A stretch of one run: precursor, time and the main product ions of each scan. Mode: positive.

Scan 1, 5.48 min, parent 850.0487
# Product m/z	norm. int. (%)
808.9514	19
808.0010	100
697.0063	17
693.9949	21
675.9775	16
655.9653	20
635.9724	14
625.7466	13
623.9207	19
618.0583	15
606.6909	15
596.2793	13
570.0670	13
568.9460	14
566.3143	14
564.9368	14
554.0057	15
523.9656	17
451.7388	15
451.1594	17
438.2076	25
437.1964	20
430.6783	21
408.0514	17
361.0578	17
354.8109	19
348.9791	16
346.1443	15
328.9664	13
319.2350	20
270.1559	13
244.8057	13
230.9233	17
159.9411	20
140.9576	18
134.9940	18

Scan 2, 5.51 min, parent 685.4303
# Product m/z	norm. int. (%)
685.4341	100
664.3620	14
601.2565	17
586.7191	14
565.3340	12
565.3010	19
546.1586	20
534.2424	13
529.0704	13
517.7869	15
482.0976	14
463.5580	26
452.8349	11
439.2080	14
438.7368	16
431.9140	13
393.1887	11
384.0509	17
365.1233	18
359.9958	18
357.3008	12
356.1092	10
355.1071	13
341.2400	16
336.9706	14
324.3905	11
323.8602	14
314.0006	10
298.0348	14
279.1504	16
272.0926	17
263.1230	14
245.1016	14
229.0127	18
207.9605	14
187.0348	14

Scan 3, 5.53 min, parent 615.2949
# Product m/z	norm. int. (%)
533.1066	23
475.0223	32
470.9189	25
431.9636	26
429.1676	42
425.8179	28
375.9653	20
369.1274	49
359.2597	21
353.1594	33
351.2283	22
345.2486	21
335.0989	25
321.1509	23
320.1432	24
319.1439	100
317.1295	28
315.1160	20
292.0317	39
282.9441	28
281.1324	22
279.2900	23
266.9576	32
253.2003	38
251.0576	39
232.9480	38
231.1380	20
227.0873	24
200.0968	32
185.0394	24
182.9714	37
161.0909	19
142.0272	93
139.1180	36
115.0403	64
67.9459	25

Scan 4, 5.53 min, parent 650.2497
# Product m/z	norm. int. (%)
612.8094	25
545.9399	25
416.4363	24
401.4284	20
383.6531	23
370.0993	21
369.3721	33
357.1615	30
357.0713	20
356.0979	44
355.1012	41
354.0942	80
353.1668	22
340.9573	25
340.0833	23
336.1490	23
323.2229	23
319.1462	43
298.0304	32
296.2199	23
287.1309	25
282.1211	22
282.0843	24
262.0747	22
259.0836	21
227.9958	20
227.0861	21
226.0824	28
214.0519	21
200.1030	30
173.0489	36
158.9358	36
142.0223	32
139.0007	21
115.0380	100
108.0570	30

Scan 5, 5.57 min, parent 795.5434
# Product m/z	norm. int. (%)
795.5457	100
791.4059	7
757.3679	8
731.0786	11
713.3265	7
685.4521	10
685.4135	10
682.7295	8
626.0151	7
620.5493	7
608.8397	10
602.0814	11
594.8121	8
568.3951	9
558.7845	10
539.1575	7
522.2574	9
464.0380	7
457.8463	8
439.2079	9
426.1424	11
425.7111	9
387.8749	10
374.9125	7
347.9572	11
329.1756	9
316.0883	7
315.0100	8
311.1362	8
301.9405	7
264.8853	9
236.1546	12
206.9915	8
154.0978	7
130.1609	9
129.9907	9

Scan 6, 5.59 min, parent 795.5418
# Product m/z	norm. int. (%)
795.5365	100
793.4847	12
789.0954	10
772.8654	12
758.6064	8
718.3589	21
717.5643	16
711.3453	13
704.6461	9
687.4442	13
668.9304	13
651.3498	10
645.2635	9
600.0936	18
599.2572	8
593.7788	9
584.2629	12
575.3394	14
574.1895	12
572.9692	13
570.3187	16
563.8680	14
520.0629	11
491.2037	9
468.8654	11
410.7776	10
398.1851	12
397.9508	11
394.8781	15
394.7887	15
331.8968	12
318.1157	17
311.1298	16
294.8206	12
280.9256	11
149.9994	17

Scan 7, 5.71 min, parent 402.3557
# Product m/z	norm. int. (%)
383.3024	18
345.8554	10
344.2177	10
342.1713	17
323.2302	15
313.9865	16
313.1794	18
310.9082	19
288.9787	10
286.1504	16
285.8710	12
285.2622	13
284.2688	30
284.1305	14
283.2622	100
283.1752	18
283.0881	16
282.1981	14
275.0686	15
267.8512	21
265.1771	13
264.0310	12
257.1491	14
250.2951	11
219.0986	12
195.0506	14
194.1538	19
185.0368	18
163.1461	22
158.0763	17
150.1262	14
145.0488	19
143.0875	10
139.0758	13
129.0598	13
109.1033	17

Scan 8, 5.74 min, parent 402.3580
# Product m/z	norm. int. (%)
400.2608	19
358.1401	26
355.2420	22
340.2190	19
315.0453	21
314.9605	38
311.3013	12
299.0355	10
284.2647	28
283.2628	100
283.1516	16
282.1490	45
282.0609	22
279.0306	29
278.1835	38
269.2144	18
267.1057	30
262.1327	30
258.9939	32
254.1594	31
253.9165	25
236.9658	27
216.2414	34
201.1065	25
196.1139	31
188.1087	33
174.8838	29
174.1765	17
154.1003	17
95.0876	25

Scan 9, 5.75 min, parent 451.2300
# Product m/z	norm. int. (%)
451.2266	100
446.1425	10
426.8412	32
417.4441	3
390.2893	32
379.2217	18
369.1656	21
362.9814	18
361.8182	17
359.2350	24
356.8795	17
349.0756	18
346.3256	25
342.2375	21
341.2382	19
320.8442	25
305.2245	18
294.1374	15
286.1772	13
279.9423	7
278.9508	21
276.0531	7
262.1295	29
251.8656	20
248.1364	19
247.9296	25
244.9146	10
238.9615	19
225.1318	16
203.0956	12
183.0926	9
140.1458	28
133.0883	21

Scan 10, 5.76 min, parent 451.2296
# Product m/z	norm. int. (%)
451.2294	100
449.2630	19
434.2085	20
371.1798	15
368.2178	23
366.8366	21
359.1088	17
357.8539	24
351.8403	23
346.9778	30
341.2440	19
337.1715	17
327.2286	16
323.2193	19
322.1146	14
321.1972	23
321.1687	23
316.0565	25
308.1139	24
239.8546	23
232.0588	18
227.1341	21
227.1011	21
226.1872	19
225.9149	28
219.1604	18
218.9042	15
209.9658	22
204.0583	31
191.0712	21
176.9826	25
169.1050	27
138.0940	18
134.9430	21
131.0845	26
95.1070	17

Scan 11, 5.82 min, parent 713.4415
# Product m/z	norm. int. (%)
713.4404	100
687.5383	10
673.8918	14
671.4605	9
641.3615	11
621.1894	10
607.0734	11
597.3052	9
588.2968	11
551.0629	13
513.0922	8
508.0912	9
507.4846	11
496.7731	11
479.2510	13
476.2944	11
474.7666	10
467.1647	9
455.0910	10
450.1580	11
445.9031	9
423.5090	13
401.1495	9
393.9983	10
385.2337	9
348.1839	15
319.1638	8
313.1583	13
312.2556	11
305.8578	11
283.1819	9
278.2334	9
205.7821	11
180.0861	12
142.0609	11
103.9264	12

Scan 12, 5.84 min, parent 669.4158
# Product m/z	norm. int. (%)
669.4144	100
612.0612	10
558.2944	12
558.2347	10
533.3966	8
529.1669	12
510.2201	13
497.2802	11
478.0858	8
475.9862	10
419.2356	10
419.2071	8
407.1915	13
392.1990	9
385.2260	9
384.1447	10
375.2096	10
373.2075	10
373.1306	8
365.1121	12
359.1091	12
342.0426	10
333.1709	12
331.2084	9
323.2196	10
300.6866	8
297.1938	15
293.8817	9
285.1179	12
272.0337	9
244.1336	11
206.0792	14
199.0937	12
175.1327	13
156.8925	10
127.0396	9

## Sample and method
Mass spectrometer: maXis
Dose: 10 µM
Run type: standard
Extract: methanol
Project: NIH Pharmacologically Active Library
